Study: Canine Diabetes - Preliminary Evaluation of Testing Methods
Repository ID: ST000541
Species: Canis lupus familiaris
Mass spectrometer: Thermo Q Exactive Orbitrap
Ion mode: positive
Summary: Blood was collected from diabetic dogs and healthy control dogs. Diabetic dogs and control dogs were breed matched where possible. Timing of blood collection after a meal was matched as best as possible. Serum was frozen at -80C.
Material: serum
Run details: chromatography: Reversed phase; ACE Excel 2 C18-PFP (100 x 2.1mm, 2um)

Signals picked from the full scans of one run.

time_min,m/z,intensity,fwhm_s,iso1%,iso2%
0.72,187.0297,6.7e5,3,-,-
0.72,215.0691,2.8e5,1,-,-
0.72,265.0226,1.9e5,5,-,-
0.72,221.0633,1.9e5,2,-,-
0.72,148.0732,1.4e6,3,-,-
0.72,84.0441,1.3e6,2,-,-
0.72,101.0709,9.6e5,3,-,-
0.72,225.1210,5.1e5,1,-,-
0.72,186.0755,1.9e5,1,-,-
0.73,74.0600,1.3e6,3,-,-
0.73,205.0676,1.1e6,2,-,-
0.73,186.0351,5.1e5,3,-,-
0.73,204.0857,5.1e5,2,-,-
0.73,290.0744,4.0e5,2,-,-
0.73,96.0677,3.8e5,1,-,-
0.73,114.5622,3.4e5,1,-,-
0.73,289.0911,2.2e5,2,-,-
0.73,111.0440,1.9e5,2,-,-
0.73,134.0447,1.9e5,2,-,-
0.73,117.0545,1.2e6,2,-,-
0.73,171.0889,1.1e6,2,-,-
0.73,109.0283,8.4e5,2,-,-
0.73,103.0388,4.3e5,2,-,-
0.73,206.1239,2.4e5,1,-,-
0.73,100.0392,2.4e5,2,-,-
0.73,247.0592,2.2e5,1,-,-
0.73,349.1211,5.2e5,2,-,-
0.73,342.1381,4.9e5,2,-,-
0.73,115.0388,4.1e5,2,-,-
0.73,87.0440,3.9e5,3,-,-
0.73,129.0546,3.6e5,3,-,-
0.73,168.0652,2.6e5,2,-,-
0.73,183.0858,2.5e5,2,-,-
0.73,81.0335,2.0e5,2,-,-
0.73,413.0830,1.8e5,1,-,-
0.74,99.0440,7.7e5,2,-,-
0.74,343.1227,2.1e5,2,-,-
0.74,129.0657,1.7e5,2,-,-
0.74,174.0189,9.3e5,2,-,-
0.74,357.1063,4.0e5,1,-,-
0.74,113.0233,2.0e5,2,-,-
0.74,263.0726,1.7e5,2,-,-
0.74,229.0485,2.7e5,2,-,-
0.74,266.1100,2.4e5,1,-,-
0.74,407.0743,2.1e5,2,-,-
0.74,274.0891,1.8e5,2,-,-
0.75,390.1044,1.1e6,2,-,-
0.75,263.0845,8.5e5,2,-,-
0.75,177.1229,7.7e5,1,-,-
0.75,296.0652,5.4e5,2,-,-
0.75,468.1405,4.8e5,1,23,-
0.75,102.0660,4.0e5,2,-,-
0.75,252.1072,2.1e5,3,-,-
0.75,186.0537,2.0e5,1,-,-
0.75,244.1283,1.8e5,1,-,-
0.75,218.1495,1.2e6,1,9,-
0.76,263.1107,8.4e5,2,-,-
0.76,154.1336,6.5e5,1,-,-
0.76,334.1033,3.0e5,1,-,-
0.76,376.0839,2.1e5,1,-,-
0.76,312.1208,1.8e5,1,-,-
0.76,117.1024,1.8e5,1,-,-
0.76,205.1542,8.6e5,2,13,-
0.76,240.1312,2.8e5,2,-,-
0.76,78.0662,2.7e5,2,-,-
0.76,325.0544,2.5e5,2,-,-
0.76,303.0846,2.1e5,1,-,-
0.76,150.1122,1.1e6,1,-,-
0.76,178.1070,3.0e5,3,-,-
0.76,302.1338,2.5e5,2,-,-
0.76,262.0152,2.4e5,2,-,-
0.76,161.0918,1.8e5,3,-,-
0.77,170.0420,5.5e5,3,-,-
0.77,205.0239,5.0e5,2,-,-
0.77,255.0274,3.2e5,2,-,-
0.77,214.0583,9.3e5,2,7,7
0.77,331.0974,7.1e5,2,-,-
0.77,210.9675,4.8e5,2,-,-
0.77,75.0440,4.8e5,1,-,-
0.77,194.9951,2.6e5,2,-,-
0.77,261.0475,2.1e5,2,-,-
0.77,252.1334,1.9e5,1,-,-
0.77,363.1301,5.3e5,2,13,-
0.77,358.2076,4.1e5,1,-,-
0.77,309.1284,3.8e5,4,-,-
0.77,373.1796,2.5e5,2,-,-
0.78,156.0419,1.2e6,1,-,-
0.78,306.2127,1.0e6,1,-,-
0.78,315.1629,7.8e5,1,-,-
0.78,220.0663,6.8e5,2,-,-
0.78,164.1280,6.0e5,1,-,-
0.78,180.0433,4.7e5,2,-,-
0.78,144.9920,3.7e5,5,-,-
0.78,118.0504,3.0e5,1,-,-
0.78,102.0661,2.8e5,1,-,-
0.78,375.0611,2.7e5,2,-,-
0.78,341.1481,2.5e5,1,-,-
0.78,362.1526,2.3e5,1,-,-
0.78,173.0553,7.4e5,2,5,-
0.78,74.0233,5.1e5,2,-,-
